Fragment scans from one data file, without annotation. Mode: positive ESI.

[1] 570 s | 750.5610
vs [over 50%]: 88.1122. m [5 to 20%]: 164.0086 707.4985. w [up to 5%]: 120.9661 184.0738.

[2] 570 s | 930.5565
vs [over 50%]: 146.9821 627.5319 751.5230 810.6008. m [5 to 20%]: 86.0965 114.9664 178.0453 585.2796 629.1460 636.9276 893.1985.

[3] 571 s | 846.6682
vs [over 50%]: 184.0736. s [20 to 50%]: 661.6022. m [5 to 20%]: 660.5985 748.5256 788.6134. w [up to 5%]: 60.8949 67.9945 70.0635 506.8840 570.7389 628.0578 659.5979 744.3296.

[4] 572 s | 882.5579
vs [over 50%]: 146.9822 725.5141 784.5839. s [20 to 50%]: 119.8590 169.8038 319.3440 330.1235 545.8220 601.5144 757.1692. m [5 to 20%]: 73.9534 75.0467.

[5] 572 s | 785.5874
vs [over 50%]: 184.0736. w [up to 5%]: 86.0967 146.9819 602.5201.

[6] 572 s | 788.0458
vs [over 50%]: 184.0735.

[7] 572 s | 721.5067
vs [over 50%]: 59.0608 184.0737. m [5 to 20%]: 185.0769. w [up to 5%]: 591.1774.

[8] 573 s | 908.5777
vs [over 50%]: 146.9821 627.5340 751.5294 810.6008. m [5 to 20%]: 182.0791 307.0611 349.9216 605.5513 611.8543 774.1281 781.2649 837.6802.

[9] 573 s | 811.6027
vs [over 50%]: 184.0736. w [up to 5%]: 86.0965 146.9820 628.5364 752.5284 811.5974.

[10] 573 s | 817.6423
vs [over 50%]: 184.0736. s [20 to 50%]: 185.0773. m [5 to 20%]: 186.0780 633.5803 817.6383.

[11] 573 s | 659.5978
vs [over 50%]: 659.5935. s [20 to 50%]: 69.0701 81.0698 95.0856. m [5 to 20%]: 73.1016 114.8869 243.2081 404.0107 585.6396.

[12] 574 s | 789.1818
vs [over 50%]: 184.0735. m [5 to 20%]: 185.0770.

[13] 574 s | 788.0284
vs [over 50%]: 184.0735. w [up to 5%]: 86.0965.

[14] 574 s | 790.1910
vs [over 50%]: 184.0735. m [5 to 20%]: 185.0770. w [up to 5%]: 86.0965 186.0778.

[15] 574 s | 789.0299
vs [over 50%]: 184.0734. w [up to 5%]: 86.0965 185.0768.

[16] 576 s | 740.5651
vs [over 50%]: 349.2751 363.2886. s [20 to 50%]: 257.2254 378.2775 503.1877 568.1631. m [5 to 20%]: 53.9522 67.0454 116.0435 152.1717 170.9724 180.1673 195.1413 303.2303 305.2223.

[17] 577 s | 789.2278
vs [over 50%]: 184.0735. m [5 to 20%]: 185.0770. w [up to 5%]: 86.0965.

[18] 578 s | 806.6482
vs [over 50%]: 262.2533. s [20 to 50%]: 626.5850. m [5 to 20%]: 167.1068 344.8782 757.4269. w [up to 5%]: 89.9263 351.0824.

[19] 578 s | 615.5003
vs [over 50%]: 615.5004. m [5 to 20%]: 70.0140 138.0686 197.1215 322.2220 344.7092 423.1392 460.6534 526.1547.

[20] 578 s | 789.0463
vs [over 50%]: 184.0736. w [up to 5%]: 86.0966 185.0771.

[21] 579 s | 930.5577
vs [over 50%]: 810.6011. s [20 to 50%]: 146.9820 627.5314 751.5217. m [5 to 20%]: 86.0965 605.5474 628.5394. w [up to 5%]: 87.9614 140.9364 716.9916 728.1535 862.1572 919.0387.

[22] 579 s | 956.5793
vs [over 50%]: 653.5471 836.6031. s [20 to 50%]: 146.9825 222.7998 777.5348. m [5 to 20%]: 211.8451.

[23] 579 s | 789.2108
vs [over 50%]: 184.0735. m [5 to 20%]: 185.0770. w [up to 5%]: 86.0965.

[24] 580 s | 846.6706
vs [over 50%]: 184.0733. s [20 to 50%]: 661.6006. m [5 to 20%]: 788.6189. w [up to 5%]: 223.1025 239.9247 526.5236 575.0698 628.8047.

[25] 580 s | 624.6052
vs [over 50%]: 59.0608. w [up to 5%]: 88.1116 198.8039 210.1276 234.1453 351.7414.

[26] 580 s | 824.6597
vs [over 50%]: 184.0742 262.2536 626.5856. m [5 to 20%]: 71.0650 121.1022 181.1920 267.7137 280.2679 398.7878 499.3909 816.2160.

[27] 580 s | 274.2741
vs [over 50%]: 274.2742. w [up to 5%]: 181.9848 182.2081.

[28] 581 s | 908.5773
vs [over 50%]: 627.5292 810.5902. s [20 to 50%]: 751.5209. m [5 to 20%]: 67.9183 146.9820 291.3276 557.2685 575.4510 784.4222.

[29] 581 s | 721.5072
vs [over 50%]: 59.0608 184.0733. s [20 to 50%]: 580.5426. m [5 to 20%]: 164.9579 348.9840 579.5322. w [up to 5%]: 88.9818 118.8697.

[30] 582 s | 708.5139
vs [over 50%]: 551.3312 607.3926 663.4516. s [20 to 50%]: 495.2645. m [5 to 20%]: 66.0389 88.8861 221.0057 438.3867 669.0815.

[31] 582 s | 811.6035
vs [over 50%]: 184.0735. w [up to 5%]: 86.0964.

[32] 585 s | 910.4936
vs [over 50%]: 790.5325. w [up to 5%]: 191.0309 390.9787 399.4574 865.9933 910.4828.

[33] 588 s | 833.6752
vs [over 50%]: 605.5513. s [20 to 50%]: 88.1122. m [5 to 20%]: 419.8640 646.4396 753.2565 801.6371. w [up to 5%]: 85.0247 365.3085.

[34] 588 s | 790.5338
vs [over 50%]: 184.0736. m [5 to 20%]: 185.0771 186.0779. w [up to 5%]: 86.0965.

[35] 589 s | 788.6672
vs [over 50%]: 184.0735. w [up to 5%]: 86.0965.

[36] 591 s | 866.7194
vs [over 50%]: 184.0736. w [up to 5%]: 175.9545 262.2526 399.3350.

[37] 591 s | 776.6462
vs [over 50%]: 184.0736. s [20 to 50%]: 59.0608. w [up to 5%]: 60.0812 86.0965.

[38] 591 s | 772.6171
vs [over 50%]: 631.5668. m [5 to 20%]: 184.0735. w [up to 5%]: 69.0701 81.0700 83.0856 95.0857 97.1014 109.1012 121.1013 135.1168 265.2524 293.2843 632.5664.

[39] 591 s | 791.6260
vs [over 50%]: 184.0737 262.2530 263.2565. s [20 to 50%]: 185.0767. m [5 to 20%]: 74.0965 186.0781 250.2533 280.2634 611.5954. w [up to 5%]: 118.0125 161.8243 264.2695 292.2232 505.5641 553.7051 613.6078 629.6060.

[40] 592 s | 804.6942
vs [over 50%]: 88.1122 184.0736. s [20 to 50%]: 185.0773. m [5 to 20%]: 186.0777. w [up to 5%]: 88.0759.

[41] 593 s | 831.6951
vs [over 50%]: 184.0736. w [up to 5%]: 86.0965.

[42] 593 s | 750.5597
vs [over 50%]: 88.1122. m [5 to 20%]: 184.0735. w [up to 5%]: 185.0775.

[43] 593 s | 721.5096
vs [over 50%]: 59.0608. s [20 to 50%]: 184.0737. m [5 to 20%]: 71.0760 162.9500 197.9293 390.1083 449.3591 503.0552 606.5549 698.0473.

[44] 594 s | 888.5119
vs [over 50%]: 790.5367. m [5 to 20%]: 134.8225 224.2322 358.2499 358.2996 405.8279 533.1673 789.6301 796.3765. w [up to 5%]: 68.8878 70.0045.

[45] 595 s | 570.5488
vs [over 50%]: 570.5494. m [5 to 20%]: 57.0702 71.0857 81.0701 83.0854 85.1013 95.0858 109.1014 121.1010 135.1166 272.2967 474.7379. w [up to 5%]: 119.9743 133.0862 178.2030 380.3910.

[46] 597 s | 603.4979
vs [over 50%]: 603.4945. m [5 to 20%]: 232.0313 406.8114 446.9001. w [up to 5%]: 95.9027 109.8448 208.1061 285.8017 401.1398.

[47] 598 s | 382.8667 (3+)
vs [over 50%]: 164.9302 284.8892. s [20 to 50%]: 266.8785. m [5 to 20%]: 142.9478 262.9068. w [up to 5%]: 91.3671 244.8967 346.8459 364.8553.

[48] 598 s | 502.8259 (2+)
vs [over 50%]: 284.8891 386.8374 404.8479. s [20 to 50%]: 88.1121 164.9299 266.8781 368.8276. m [5 to 20%]: 306.8696. w [up to 5%]: 75.0653 78.0223 82.2089 141.3843 150.8237 155.1208 178.7430 195.6154 213.0335 264.2671 404.7982.

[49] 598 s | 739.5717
vs [over 50%]: 739.5726. m [5 to 20%]: 65.9147 67.9194 278.8569 409.3601.

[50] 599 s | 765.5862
vs [over 50%]: 102.1280 765.5795. m [5 to 20%]: 103.1313 146.8150 190.0836 340.7384 463.6933.

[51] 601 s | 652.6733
vs [over 50%]: 88.1122. w [up to 5%]: 53.9988 111.9172 161.8772 200.0983 410.4811 488.0438.

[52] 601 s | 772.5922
vs [over 50%]: 184.0736. m [5 to 20%]: 631.5666. w [up to 5%]: 86.0966.

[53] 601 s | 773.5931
vs [over 50%]: 184.0736. m [5 to 20%]: 185.0772 632.5703. w [up to 5%]: 86.0966.

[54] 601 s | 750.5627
vs [over 50%]: 88.1122 184.0735. m [5 to 20%]: 185.0772 186.0784.

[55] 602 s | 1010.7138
vs [over 50%]: 1010.7161. w [up to 5%]: 88.9682 525.6354 603.6124.

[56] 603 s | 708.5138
vs [over 50%]: 551.3270 607.3873. s [20 to 50%]: 144.8220 495.2686 544.8090 546.0391 546.8497 663.4521. m [5 to 20%]: 75.9522 117.9724 142.0436.

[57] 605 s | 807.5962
vs [over 50%]: 807.5980. m [5 to 20%]: 551.3539. w [up to 5%]: 59.0495 191.9973 248.0642 319.2902 366.0054 378.6713 457.4242 704.8251 798.6680.

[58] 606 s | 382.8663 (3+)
vs [over 50%]: 164.9303 284.8891. s [20 to 50%]: 262.9075 266.8785. m [5 to 20%]: 142.9484 244.8961 364.8560. w [up to 5%]: 346.8452 382.8645.

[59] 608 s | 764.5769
vs [over 50%]: 102.1278. w [up to 5%]: 140.0844 182.9520 209.1405 346.9856 722.2673.

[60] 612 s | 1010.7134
vs [over 50%]: 1010.7096. m [5 to 20%]: 181.1458 908.7896. w [up to 5%]: 72.0383 205.9161 443.8972 444.0385 473.2033.

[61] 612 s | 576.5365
vs [over 50%]: 50.7842 51.2934 53.5939 56.8067 66.7714 74.0529 87.3519 113.2075 114.5780 150.7482 241.1098 426.1439 429.5736.

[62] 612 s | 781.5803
vs [over 50%]: 781.5729. s [20 to 50%]: 74.9030 76.9459 78.0228 213.8317 232.8607 351.9824 398.2262 446.1606 551.1176 754.3347.

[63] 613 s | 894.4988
vs [over 50%]: 774.5382. m [5 to 20%]: 184.0736 842.7615. w [up to 5%]: 66.9511 66.9801 106.8621 121.9478 133.9887 242.1982 545.3201 685.1936.

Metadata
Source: Homo sapiens
Acquired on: Thermo Q Exactive Orbitrap
Preparation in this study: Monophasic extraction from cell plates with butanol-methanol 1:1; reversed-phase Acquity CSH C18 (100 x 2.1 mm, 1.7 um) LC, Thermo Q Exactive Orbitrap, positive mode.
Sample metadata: strain: 22Rv1; material: prostate cancer cells; extract: butanol-methanol 1:1; genotype: THEM6 knockout 1 (CRISPR); chromatography: Reversed phase; Acquity CSH C18 (100 x 2.1mm, 1.7um)
Title: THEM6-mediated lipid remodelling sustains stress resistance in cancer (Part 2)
